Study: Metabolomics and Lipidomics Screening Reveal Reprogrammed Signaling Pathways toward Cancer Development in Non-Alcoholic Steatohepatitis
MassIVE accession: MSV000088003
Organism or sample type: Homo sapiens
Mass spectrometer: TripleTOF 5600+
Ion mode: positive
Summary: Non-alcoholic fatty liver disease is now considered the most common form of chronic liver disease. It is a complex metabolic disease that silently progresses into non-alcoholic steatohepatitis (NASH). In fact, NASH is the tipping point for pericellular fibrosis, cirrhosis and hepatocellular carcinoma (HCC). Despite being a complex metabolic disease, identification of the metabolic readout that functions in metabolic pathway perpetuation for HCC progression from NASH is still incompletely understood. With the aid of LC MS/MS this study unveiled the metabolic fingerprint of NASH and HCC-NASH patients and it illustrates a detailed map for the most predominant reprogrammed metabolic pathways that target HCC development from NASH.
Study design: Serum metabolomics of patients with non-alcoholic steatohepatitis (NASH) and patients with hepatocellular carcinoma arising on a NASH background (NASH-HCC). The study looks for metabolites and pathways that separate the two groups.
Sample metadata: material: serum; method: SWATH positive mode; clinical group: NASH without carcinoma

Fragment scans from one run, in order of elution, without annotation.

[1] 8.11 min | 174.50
{"ions": [[149.022, 100], [162.109, 95], [170.111, 83], [135.044, 45], [153.089, 40], [157.091, 33], [159.064, 33], [84.958, 32], [125.093, 32], [91.054, 32], [163.039, 32], [77.037, 31], [55.054, 28], [130.081, 28], [133.026, 26], [120.083, 25], [142.122, 25], [163.115, 25], [143.118, 23], [152.105, 23], [107.082, 22], [142.072, 22], [164.107, 22], [150.023, 21], [147.105, 21], [93.067, 21], [131.058, 21], [67.052, 21]]}

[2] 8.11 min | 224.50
{"ions": [[149.023, 100], [205.159, 93], [220.182, 43], [210.112, 39], [165.055, 36], [205.083, 27], [93.071, 26], [139.087, 26], [159.067, 25], [77.039, 24], [179.070, 23], [111.117, 20], [94.030, 19], [204.136, 19], [129.070, 19], [177.128, 19], [121.028, 19], [203.145, 18], [219.178, 18], [217.109, 18], [217.160, 17], [158.027, 16], [133.099, 16], [91.056, 16], [146.060, 16], [141.000, 14], [69.069, 14], [221.177, 14]]}

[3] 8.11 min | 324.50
{"ions": [[305.184, 100], [321.151, 83], [304.201, 79], [255.114, 77], [311.209, 70], [301.142, 69], [151.089, 64], [317.154, 57], [317.118, 52], [319.131, 50], [197.924, 49], [133.086, 49], [320.125, 46], [309.206, 45], [263.175, 42], [216.124, 41], [315.106, 38], [283.194, 38], [136.078, 35], [307.165, 34], [303.132, 34], [124.077, 31], [293.146, 31], [112.897, 30], [152.064, 29], [176.112, 28], [237.158, 26], [89.059, 25]]}

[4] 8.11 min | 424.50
{"ions": [[416.251, 100], [417.257, 26], [365.199, 11], [418.253, 8], [147.047, 7], [394.268, 6], [376.257, 4]]}

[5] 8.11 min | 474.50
{"ions": [[459.283, 100], [133.088, 40], [460.284, 39], [394.271, 38], [454.290, 29], [452.312, 29], [445.261, 25], [376.258, 24], [89.060, 24], [177.114, 23], [341.020, 23], [461.282, 22], [445.121, 17], [429.086, 16], [453.216, 14], [206.154, 12], [454.794, 11], [147.067, 11], [221.086, 10], [453.305, 10], [207.033, 10], [86.062, 9], [369.126, 9], [395.273, 9], [416.254, 8], [261.164, 8], [446.132, 8], [446.276, 7]]}

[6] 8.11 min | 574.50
{"ions": [[563.382, 100], [555.239, 90], [564.363, 79], [505.338, 53], [560.322, 52], [545.372, 49], [565.355, 47], [543.298, 47], [556.342, 45], [487.325, 44], [527.353, 44], [571.359, 41], [561.336, 39], [557.256, 36], [566.339, 35], [572.353, 32], [565.854, 28], [565.292, 26], [570.362, 25], [506.342, 22], [544.328, 21], [556.245, 20], [557.346, 20], [571.853, 20], [567.336, 20], [568.346, 19], [558.330, 18], [564.846, 17]]}

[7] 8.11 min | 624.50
{"ions": [[603.791, 100], [601.337, 90], [604.291, 80], [610.352, 62], [616.402, 50], [602.345, 49], [574.293, 48], [598.387, 45], [610.178, 44], [614.774, 41], [605.337, 40], [615.282, 39], [611.360, 36], [445.252, 36], [617.390, 33], [355.066, 33], [622.767, 32], [599.379, 30], [614.382, 30], [604.793, 28], [621.371, 27], [616.343, 26], [588.368, 25], [620.379, 24], [613.350, 23], [605.839, 22], [618.377, 22], [594.350, 22]]}

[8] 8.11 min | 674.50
{"ions": [[655.405, 100], [656.421, 86], [654.365, 82], [645.323, 66], [642.396, 62], [650.397, 58], [641.897, 57], [649.889, 54], [667.418, 52], [657.421, 44], [642.902, 39], [650.894, 38], [661.371, 37], [660.880, 36], [638.417, 33], [653.374, 31], [652.812, 30], [659.319, 30], [671.874, 29], [641.394, 28], [652.873, 28], [669.384, 28], [574.291, 27], [660.383, 26], [670.352, 26], [672.878, 21], [668.402, 21], [651.299, 20]]}

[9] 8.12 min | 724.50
{"ions": [[645.332, 100], [574.297, 53], [445.254, 50], [646.338, 43], [708.250, 23], [389.131, 20], [561.180, 19], [575.299, 19], [697.429, 18], [705.427, 17], [690.239, 14], [242.079, 14], [632.308, 13], [712.414, 13], [647.338, 13], [446.259, 13], [705.928, 12], [543.169, 12], [187.073, 12], [721.425, 12], [697.930, 12], [706.417, 11], [698.428, 11], [713.399, 10], [709.254, 9], [708.419, 9], [632.807, 9], [361.138, 8]]}

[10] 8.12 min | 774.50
{"ions": [[752.813, 100], [752.312, 72], [753.316, 36], [763.303, 19], [753.816, 15], [763.807, 15], [768.853, 12], [771.295, 12], [769.355, 11], [755.317, 11], [755.817, 10], [771.790, 9], [764.307, 8], [754.315, 7], [753.463, 7], [769.851, 6], [760.966, 6], [765.436, 5], [761.464, 5], [764.802, 5], [772.291, 5], [758.410, 5], [645.330, 5], [753.967, 4], [756.312, 4]]}

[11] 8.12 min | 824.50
{"ions": [[809.834, 100], [809.333, 99], [808.832, 69], [819.825, 24], [810.339, 21], [820.327, 19], [416.251, 16], [645.333, 13], [820.825, 11], [759.843, 9], [758.415, 9], [760.346, 8], [445.250, 8], [574.295, 7], [808.489, 6], [646.333, 6], [770.837, 6], [810.839, 5], [761.272, 5], [810.499, 5], [432.225, 5], [417.253, 4]]}

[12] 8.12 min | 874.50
{"ions": [[864.502, 100], [865.509, 56], [862.502, 40], [863.517, 38], [864.035, 35], [855.477, 35], [850.497, 33], [871.520, 31], [857.781, 31], [872.034, 29], [860.507, 29], [858.286, 28], [863.028, 27], [859.498, 27], [854.475, 27], [861.487, 26], [858.504, 25], [871.005, 24], [866.512, 23], [872.525, 22], [860.016, 20], [860.798, 20], [857.507, 19], [850.804, 19], [865.030, 19], [838.494, 19], [808.811, 18], [869.280, 18]]}

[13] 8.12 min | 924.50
{"ions": [[905.492, 100], [527.323, 93], [907.553, 86], [921.528, 83], [906.492, 60], [920.541, 58], [918.512, 47], [919.573, 47], [922.514, 45], [908.546, 41], [902.510, 40], [528.328, 37], [914.188, 34], [914.524, 32], [902.000, 31], [916.538, 30], [909.501, 28], [903.522, 28], [910.512, 27], [911.508, 26], [901.496, 24], [915.517, 22], [921.073, 22], [916.043, 20], [921.193, 19], [904.535, 19], [922.175, 18], [914.874, 18]]}

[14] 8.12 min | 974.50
{"ions": [[959.538, 100], [960.539, 54], [971.556, 51], [733.323, 50], [733.832, 36], [958.534, 32], [952.492, 32], [951.399, 32], [919.572, 28], [961.540, 27], [752.306, 26], [734.327, 24], [972.564, 24], [744.320, 23], [962.527, 22], [965.599, 20], [960.065, 19], [967.508, 18], [752.800, 18], [744.823, 17], [920.556, 16], [957.559, 16], [969.545, 16], [966.553, 16], [952.018, 16], [953.560, 15], [808.830, 14], [953.494, 14]]}

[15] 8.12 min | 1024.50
{"ions": [[1020.517, 100], [1021.517, 73], [809.340, 41], [1003.557, 40], [808.842, 38], [1001.568, 38], [1004.561, 31], [1005.576, 28], [1019.598, 27], [1022.539, 25], [1018.618, 23], [527.332, 20], [733.333, 18], [1017.542, 17], [1002.553, 17], [1013.592, 16], [1022.084, 16], [1017.626, 16], [744.821, 16], [752.309, 15], [752.810, 15], [809.847, 15], [744.321, 14], [1006.555, 13], [1014.586, 13], [1012.578, 12], [819.816, 12], [1010.517, 12]]}

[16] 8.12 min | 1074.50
{"ions": [[1056.596, 100], [1070.621, 69], [808.832, 52], [1054.592, 51], [1071.619, 47], [1057.598, 44], [1072.585, 40], [1058.573, 33], [809.331, 33], [1060.633, 31], [1061.628, 31], [1056.075, 30], [1055.600, 28], [752.297, 27], [819.820, 27], [1059.459, 26], [827.808, 22], [1050.614, 22], [809.833, 21], [1072.158, 20], [1063.637, 19], [1057.155, 19], [752.802, 18], [1051.012, 18], [1030.627, 16], [1016.618, 16], [1068.620, 16], [828.809, 16]]}

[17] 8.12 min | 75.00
{"ions": [[59.049, 100], [61.033, 23], [69.045, 13], [53.002, 12], [60.051, 9], [70.065, 5], [60.081, 5], [53.041, 5], [56.053, 4]]}

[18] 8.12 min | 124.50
{"ions": [[118.085, 100], [58.064, 53], [59.048, 37], [65.038, 26], [70.064, 16], [73.063, 15], [121.025, 15], [117.069, 14], [59.071, 12], [77.039, 12], [72.081, 12], [91.054, 11], [119.087, 10], [55.053, 9], [93.034, 9], [114.094, 7], [83.054, 7], [67.050, 7], [109.067, 6], [107.047, 6], [86.097, 6], [84.079, 6], [121.087, 5], [79.053, 5], [57.036, 5], [103.053, 5], [85.049, 5], [64.016, 5]]}

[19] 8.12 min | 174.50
{"ions": [[149.024, 100], [170.116, 86], [162.113, 85], [135.044, 69], [149.113, 46], [91.055, 41], [153.087, 38], [163.039, 34], [143.076, 34], [165.088, 33], [125.097, 32], [55.054, 31], [152.068, 31], [93.069, 30], [79.055, 29], [105.070, 28], [103.049, 27], [152.105, 27], [124.080, 26], [121.029, 25], [81.069, 25], [83.085, 24], [159.093, 24], [69.069, 24], [133.071, 23], [115.054, 22], [130.085, 22], [151.054, 22]]}

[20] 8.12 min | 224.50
{"ions": [[149.023, 100], [205.159, 91], [220.183, 46], [210.111, 37], [159.068, 36], [139.085, 31], [219.174, 31], [160.073, 28], [206.160, 28], [129.068, 25], [143.073, 25], [173.080, 23], [177.129, 22], [93.070, 21], [141.000, 19], [205.064, 18], [179.078, 18], [188.069, 18], [149.095, 17], [128.064, 17], [209.152, 17], [208.129, 17], [165.059, 17], [207.074, 17], [135.047, 17], [145.099, 16], [157.102, 15], [177.054, 15]]}

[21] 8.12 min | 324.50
{"ions": [[305.178, 100], [301.143, 77], [153.082, 73], [304.205, 69], [321.152, 67], [309.148, 49], [136.072, 48], [171.103, 46], [86.059, 46], [295.172, 44], [311.206, 43], [150.089, 43], [322.149, 42], [303.129, 40], [112.894, 40], [289.123, 40], [283.172, 39], [114.891, 35], [199.170, 34], [306.180, 33], [137.057, 33], [111.117, 32], [287.234, 31], [166.120, 30], [259.115, 30], [200.113, 30], [311.078, 29], [124.074, 29]]}

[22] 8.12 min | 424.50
{"ions": [[416.251, 100], [417.255, 29], [365.198, 10], [394.269, 8], [147.046, 6], [418.252, 6], [376.257, 6]]}

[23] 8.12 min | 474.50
{"ions": [[459.282, 100], [460.287, 44], [394.275, 43], [452.311, 31], [454.288, 28], [133.087, 26], [445.264, 24], [445.120, 24], [376.261, 24], [453.209, 19], [461.293, 18], [454.790, 18], [177.114, 18], [341.018, 17], [429.092, 15], [89.061, 15], [206.154, 14], [455.286, 13], [221.084, 11], [453.321, 10], [465.283, 10], [416.258, 10], [395.272, 10], [446.123, 9], [369.127, 8], [471.243, 8], [466.289, 8], [86.061, 8]]}

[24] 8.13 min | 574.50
{"ions": [[563.383, 100], [555.239, 80], [565.355, 74], [505.337, 70], [564.351, 61], [545.363, 59], [556.347, 57], [487.330, 56], [571.351, 45], [560.323, 44], [566.338, 43], [565.852, 35], [527.349, 34], [543.303, 34], [571.857, 32], [572.355, 31], [561.341, 30], [544.341, 29], [562.343, 28], [557.345, 27], [488.332, 27], [570.360, 25], [546.367, 25], [556.246, 24], [564.853, 24], [506.343, 22], [557.250, 20], [558.284, 17]]}

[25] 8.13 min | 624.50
{"ions": [[603.791, 100], [601.342, 89], [616.408, 75], [604.294, 75], [610.355, 55], [602.342, 47], [574.288, 46], [598.390, 45], [615.283, 39], [611.357, 37], [610.184, 37], [605.337, 36], [445.254, 33], [599.385, 32], [614.785, 32], [614.380, 29], [621.381, 29], [604.792, 28], [620.882, 26], [355.069, 25], [613.353, 25], [617.348, 23], [622.771, 23], [594.360, 23], [611.179, 22], [588.368, 22], [619.882, 22], [617.407, 21]]}

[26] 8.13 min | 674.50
{"ions": [[655.393, 100], [654.371, 96], [656.413, 85], [641.892, 75], [642.396, 65], [649.892, 63], [650.394, 62], [645.338, 57], [667.413, 53], [657.428, 46], [650.892, 44], [660.879, 44], [668.383, 42], [661.375, 40], [652.880, 35], [653.381, 34], [638.427, 32], [670.362, 32], [642.901, 27], [651.287, 26], [652.819, 25], [672.383, 25], [661.891, 25], [671.878, 24], [651.392, 22], [641.400, 22], [660.372, 21], [574.292, 21]]}

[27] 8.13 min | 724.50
{"ions": [[645.335, 100], [574.296, 52], [445.254, 51], [646.339, 39], [708.254, 22], [389.135, 19], [705.430, 18], [561.183, 18], [697.431, 17], [575.302, 17], [721.429, 17], [712.418, 16], [705.929, 14], [697.929, 13], [446.258, 13], [632.302, 13], [690.238, 13], [242.080, 13], [632.805, 12], [722.431, 12], [543.171, 11], [187.073, 11], [647.340, 10], [698.432, 10], [446.156, 10], [716.915, 10], [713.422, 10], [700.441, 9]]}

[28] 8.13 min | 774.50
{"ions": [[752.815, 100], [752.314, 45], [753.315, 29], [763.305, 11], [753.820, 10], [768.855, 9], [771.301, 9], [763.809, 8], [755.317, 7], [769.355, 7], [771.795, 7], [755.819, 6], [764.304, 6], [753.465, 5], [772.301, 5], [760.967, 5], [761.466, 4]]}

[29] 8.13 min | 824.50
{"ions": [[809.336, 100], [808.832, 70], [809.836, 36], [819.825, 22], [820.326, 20], [810.337, 17], [645.331, 15], [416.252, 13], [820.827, 11], [760.346, 9], [759.846, 9], [758.416, 9], [445.254, 8], [574.294, 8], [646.334, 6], [810.825, 5], [770.838, 5], [771.339, 5], [821.331, 5], [759.421, 4]]}

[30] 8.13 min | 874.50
{"ions": [[864.503, 100], [863.512, 53], [862.481, 45], [858.275, 44], [860.497, 36], [872.034, 35], [865.494, 35], [861.495, 34], [871.523, 30], [866.489, 28], [860.779, 27], [850.498, 26], [864.031, 26], [858.791, 25], [863.021, 24], [860.998, 24], [857.783, 24], [856.480, 24], [872.536, 23], [855.005, 22], [860.013, 21], [852.492, 20], [874.510, 20], [865.017, 20], [855.451, 19], [855.988, 19], [850.809, 19], [868.771, 18]]}

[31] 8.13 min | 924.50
{"ions": [[527.321, 100], [907.554, 65], [905.489, 62], [906.491, 55], [921.541, 49], [908.533, 48], [920.551, 43], [919.561, 40], [909.527, 35], [914.532, 33], [543.299, 31], [528.325, 30], [902.505, 29], [922.562, 28], [915.542, 25], [903.508, 22], [914.184, 22], [918.525, 22], [901.521, 21], [920.067, 21], [910.512, 20], [916.536, 20], [917.030, 16], [910.003, 16], [916.039, 16], [912.524, 16], [917.546, 14], [902.029, 14]]}

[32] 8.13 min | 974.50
{"ions": [[959.561, 100], [960.551, 92], [971.563, 64], [957.534, 43], [733.336, 37], [733.843, 37], [972.571, 34], [966.587, 32], [965.535, 31], [961.552, 31], [970.575, 29], [958.526, 28], [951.407, 28], [968.473, 25], [962.555, 25], [953.560, 24], [954.550, 23], [950.562, 22], [956.493, 21], [952.451, 21], [953.046, 20], [958.051, 19], [919.577, 18], [752.313, 17], [955.526, 16], [942.056, 16], [948.543, 16], [960.045, 16]]}

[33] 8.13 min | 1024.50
{"ions": [[1020.507, 100], [1021.514, 82], [1003.549, 58], [1005.559, 41], [1001.558, 38], [527.319, 38], [1018.628, 34], [1022.546, 26], [808.837, 23], [1017.576, 20], [1004.556, 19], [1002.550, 19], [1019.544, 18], [1015.566, 18], [1006.577, 18], [1016.607, 17], [1012.564, 16], [1008.101, 15], [1019.620, 14], [1007.564, 13], [1009.556, 13], [809.340, 13], [1014.577, 12], [1008.547, 12], [752.814, 11], [733.333, 11], [988.131, 11], [1003.034, 11]]}

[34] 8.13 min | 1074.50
{"ions": [[1070.621, 100], [1056.582, 71], [1071.613, 55], [1057.598, 42], [1055.596, 36], [1054.607, 29], [1058.595, 28], [808.833, 27], [1060.625, 25], [809.330, 21], [1072.632, 19], [1061.653, 18], [1052.604, 18], [1069.567, 17], [1061.561, 17], [827.806, 16], [1062.633, 16], [820.314, 15], [819.827, 15], [1051.611, 14], [1047.123, 13], [752.311, 13], [838.801, 13], [1072.568, 13], [1064.605, 13], [1065.594, 12], [1067.095, 11], [809.832, 11]]}

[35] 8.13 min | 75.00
{"ions": [[59.049, 100], [53.001, 15], [61.040, 12], [70.063, 10], [55.053, 9]]}

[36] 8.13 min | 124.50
{"ions": [[118.085, 100], [58.066, 53], [59.048, 44], [73.064, 21], [121.025, 17], [70.066, 16], [72.080, 15], [115.053, 15], [65.038, 13], [59.072, 11], [116.068, 10], [108.079, 10], [120.082, 9], [79.054, 9], [91.054, 9], [121.081, 8], [117.064, 8], [95.088, 7], [61.033, 7], [60.047, 7], [51.023, 7], [77.039, 7], [86.095, 6], [122.096, 6], [119.085, 6], [84.044, 6], [83.062, 6], [106.065, 6]]}

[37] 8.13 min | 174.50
{"ions": [[162.110, 100], [170.113, 70], [149.025, 66], [91.056, 56], [135.046, 56], [93.065, 52], [55.055, 51], [115.057, 39], [79.053, 39], [84.958, 39], [167.083, 38], [73.064, 37], [129.070, 37], [103.042, 36], [77.038, 36], [171.108, 36], [158.092, 36], [146.067, 35], [81.069, 35], [121.078, 33], [157.089, 33], [161.094, 32], [107.049, 32], [135.082, 31], [105.071, 30], [58.065, 30], [107.082, 29], [110.065, 29]]}

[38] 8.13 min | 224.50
{"ions": [[149.023, 100], [205.158, 88], [210.112, 40], [165.054, 27], [159.064, 24], [153.126, 24], [214.089, 24], [217.110, 23], [220.180, 22], [219.176, 22], [160.075, 21], [145.098, 20], [139.086, 20], [93.069, 19], [79.053, 19], [198.106, 18], [207.165, 17], [191.146, 17], [201.125, 17], [121.027, 17], [215.122, 16], [207.033, 16], [177.053, 16], [179.071, 16], [129.068, 15], [158.027, 15], [166.067, 15], [121.063, 15]]}

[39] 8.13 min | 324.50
{"ions": [[305.184, 100], [301.141, 90], [321.159, 76], [313.172, 73], [133.085, 71], [317.107, 70], [290.117, 61], [311.204, 53], [180.135, 50], [197.928, 47], [209.104, 45], [199.170, 44], [303.149, 43], [125.076, 42], [318.127, 42], [217.100, 41], [305.105, 39], [317.155, 38], [319.175, 36], [152.070, 35], [307.208, 33], [177.110, 33], [111.116, 32], [283.181, 32], [322.181, 32], [166.116, 30], [59.052, 30], [304.185, 29]]}

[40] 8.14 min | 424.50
{"ions": [[416.253, 100], [417.258, 30], [365.202, 11], [418.254, 7], [147.048, 7], [394.272, 5]]}

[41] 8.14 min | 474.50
{"ions": [[459.282, 100], [394.271, 45], [460.283, 41], [454.289, 39], [445.264, 28], [452.315, 27], [445.123, 25], [376.261, 24], [461.293, 23], [454.783, 21], [133.085, 20], [453.216, 20], [341.019, 19], [177.113, 18], [89.061, 16], [429.088, 15], [467.274, 13], [453.316, 12], [377.265, 12], [465.291, 12], [206.153, 12], [395.277, 11], [455.283, 10], [221.086, 10], [342.018, 9], [86.061, 9], [416.253, 9], [454.215, 8]]}

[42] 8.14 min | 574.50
{"ions": [[563.387, 100], [555.243, 89], [505.343, 89], [487.331, 71], [564.368, 63], [565.356, 61], [545.364, 52], [556.349, 51], [571.356, 49], [527.341, 39], [506.343, 39], [560.329, 36], [561.349, 33], [543.301, 32], [566.344, 28], [488.336, 28], [570.358, 26], [232.172, 24], [556.246, 23], [565.857, 23], [572.355, 19], [557.254, 19], [557.351, 18], [565.281, 18], [562.331, 17], [546.371, 16], [317.211, 16], [571.866, 15]]}

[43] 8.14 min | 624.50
{"ions": [[604.296, 100], [603.793, 92], [610.355, 92], [616.403, 92], [601.341, 82], [610.183, 59], [598.389, 58], [614.378, 54], [605.332, 53], [604.790, 49], [602.346, 48], [574.289, 46], [615.280, 44], [445.250, 39], [611.364, 36], [620.884, 35], [614.784, 34], [621.378, 33], [355.066, 33], [618.378, 31], [603.352, 31], [611.186, 29], [599.389, 28], [613.350, 27], [588.376, 27], [605.834, 26], [622.379, 26], [620.376, 26]]}

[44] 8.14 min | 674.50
{"ions": [[655.396, 100], [654.369, 95], [656.425, 93], [642.397, 82], [641.895, 80], [650.397, 80], [661.376, 72], [667.416, 69], [660.879, 66], [649.894, 65], [645.331, 56], [668.404, 51], [657.419, 48], [670.373, 45], [642.902, 42], [672.379, 41], [650.897, 38], [653.394, 36], [638.430, 34], [669.362, 32], [656.907, 30], [641.401, 28], [671.871, 27], [646.348, 24], [661.883, 24], [643.396, 23], [672.872, 23], [651.297, 22]]}

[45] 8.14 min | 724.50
{"ions": [[645.329, 100], [574.294, 51], [445.249, 49], [646.332, 40], [705.425, 24], [721.423, 24], [708.245, 22], [389.129, 21], [561.181, 18], [712.408, 18], [705.925, 16], [575.296, 15], [242.076, 14], [543.161, 13], [632.301, 13], [690.231, 12], [446.252, 12], [697.427, 12], [722.420, 11], [632.798, 11], [187.070, 11], [716.403, 11], [647.331, 11], [706.422, 10], [713.413, 10], [697.924, 10]]}

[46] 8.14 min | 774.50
{"ions": [[753.311, 100], [752.310, 84], [752.810, 80], [753.460, 27], [763.303, 20], [753.813, 20], [771.321, 20], [763.802, 17], [755.313, 16], [768.849, 14], [645.333, 14], [752.959, 13], [769.350, 13], [759.839, 12], [771.792, 12], [755.814, 11], [761.462, 11], [758.414, 10], [760.343, 10], [772.298, 9], [760.958, 9], [764.308, 9], [753.963, 9], [754.307, 9], [765.442, 8], [769.845, 7], [767.463, 7], [445.251, 7]]}

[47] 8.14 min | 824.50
{"ions": [[809.333, 100], [809.833, 86], [808.832, 66], [810.338, 22], [819.825, 21], [820.325, 19], [416.249, 16], [645.331, 14], [820.824, 9], [758.418, 9], [445.249, 8], [760.341, 8], [808.491, 8], [759.845, 7], [574.295, 7], [816.489, 7], [810.500, 5], [770.834, 5], [646.336, 5], [810.835, 5], [771.339, 5], [417.256, 5], [760.845, 4], [761.275, 4]]}

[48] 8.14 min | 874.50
{"ions": [[864.496, 100], [860.501, 59], [872.530, 43], [862.477, 42], [863.527, 41], [865.518, 36], [857.779, 34], [871.527, 33], [872.028, 33], [864.021, 30], [865.026, 29], [863.029, 27], [858.270, 27], [854.463, 27], [859.025, 25], [850.490, 25], [861.494, 23], [858.779, 23], [850.812, 23], [871.017, 22], [869.992, 21], [854.991, 20], [858.489, 19], [809.317, 19], [868.776, 18], [869.490, 18], [859.485, 18], [853.479, 18]]}

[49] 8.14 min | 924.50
{"ions": [[527.321, 100], [905.495, 43], [528.326, 38], [908.533, 38], [907.550, 35], [921.535, 31], [906.500, 28], [920.572, 25], [919.560, 25], [915.544, 21], [910.504, 18], [902.509, 18], [543.302, 15], [909.993, 14], [909.549, 14], [904.531, 13], [901.510, 13], [918.557, 12], [914.524, 12], [914.183, 11], [902.012, 11], [916.045, 10], [903.525, 10], [908.988, 10], [916.546, 10], [917.523, 10], [912.031, 9], [920.066, 9]]}

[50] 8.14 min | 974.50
{"ions": [[959.547, 100], [960.543, 65], [971.573, 50], [733.332, 38], [962.548, 36], [733.828, 36], [957.530, 33], [961.533, 31], [963.583, 27], [956.507, 27], [965.577, 26], [964.533, 25], [958.039, 23], [953.561, 23], [972.565, 21], [949.586, 20], [966.564, 20], [935.566, 19], [734.340, 19], [967.049, 18], [966.520, 17], [969.546, 17], [951.984, 17], [926.586, 17], [919.570, 17], [744.330, 16], [940.561, 16], [954.523, 15]]}

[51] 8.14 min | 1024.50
{"ions": [[1020.518, 100], [527.319, 88], [808.833, 52], [1018.624, 49], [1003.560, 45], [1021.504, 37], [1019.582, 31], [1001.538, 29], [809.331, 27], [1013.574, 26], [1005.567, 25], [528.322, 25], [1014.595, 20], [752.306, 18], [1004.586, 17], [771.286, 16], [543.288, 15], [1006.573, 15], [1022.573, 14], [1015.559, 14], [733.834, 14], [1017.531, 14], [1021.591, 14], [1002.562, 14], [1017.610, 13], [1012.569, 13], [733.335, 12], [1011.528, 12]]}
